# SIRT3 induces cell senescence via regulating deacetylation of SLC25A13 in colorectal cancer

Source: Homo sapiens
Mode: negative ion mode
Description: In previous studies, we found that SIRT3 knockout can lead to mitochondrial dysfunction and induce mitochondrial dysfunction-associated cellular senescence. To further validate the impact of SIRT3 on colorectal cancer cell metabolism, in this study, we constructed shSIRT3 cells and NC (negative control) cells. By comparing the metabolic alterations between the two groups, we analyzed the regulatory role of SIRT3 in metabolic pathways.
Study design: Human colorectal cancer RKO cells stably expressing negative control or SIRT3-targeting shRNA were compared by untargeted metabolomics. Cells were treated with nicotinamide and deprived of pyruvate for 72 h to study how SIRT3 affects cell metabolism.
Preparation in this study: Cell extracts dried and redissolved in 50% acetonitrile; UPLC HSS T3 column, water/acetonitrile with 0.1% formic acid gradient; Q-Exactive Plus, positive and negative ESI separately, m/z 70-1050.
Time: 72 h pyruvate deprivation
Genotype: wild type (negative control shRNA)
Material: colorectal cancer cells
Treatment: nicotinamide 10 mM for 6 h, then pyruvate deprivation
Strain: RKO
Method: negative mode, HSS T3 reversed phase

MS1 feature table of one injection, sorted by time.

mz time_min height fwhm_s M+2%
307.0323 2.96 3.9e5 21 -
174.9761 2.96 3.1e5 20 -
172.9524 2.96 2.8e5 19 -
87.9234 2.96 1.7e5 20 -
637.0541 2.96 1.3e5 4 -
206.9137 2.97 9.8e5 20 -
287.9562 2.97 8.0e5 16 -
606.0316 2.97 7.3e5 46 -
288.9642 2.97 6.5e5 16 -
233.9454 2.97 4.6e5 21 -
660.9879 2.97 3.8e5 80 -
117.0130 2.97 3.1e5 19 -
303.0348 2.97 1.5e5 8 -
135.0431 2.97 1.2e5 16 -
656.0716 2.99 7.9e5 68 -
257.9460 2.99 7.4e5 19 -
640.0765 2.99 4.8e5 47 -
655.0634 2.99 4.1e5 76 -
151.5191 2.99 3.2e5 78 -
304.0322 2.99 2.9e5 18 -
632.0327 2.99 2.1e5 27 -
746.9985 2.99 1.6e5 23 -
206.9871 2.99 1.4e5 16 -
364.0198 2.99 1.4e5 10 -
169.0489 2.99 1.4e5 13 -
672.0666 2.99 1.3e5 12 -
201.9953 3.01 6.5e5 21 -
799.9980 3.01 1.5e5 12 -
257.0267 3.02 1.3e6 16 -
147.0280 3.02 7.8e5 5 -
251.9116 3.02 3.2e5 20 -
656.9883 3.02 2.9e5 71 -
208.9105 3.02 2.8e5 18 -
218.9429 3.02 2.6e5 14 -
700.9944 3.02 2.4e5 38 -
310.9459 3.02 2.4e5 15 -
947.5599 3.02 1.7e5 22 -
200.9701 3.02 1.6e5 21 -
155.0444 3.02 1.5e5 7 -
290.9644 3.02 1.3e5 7 -
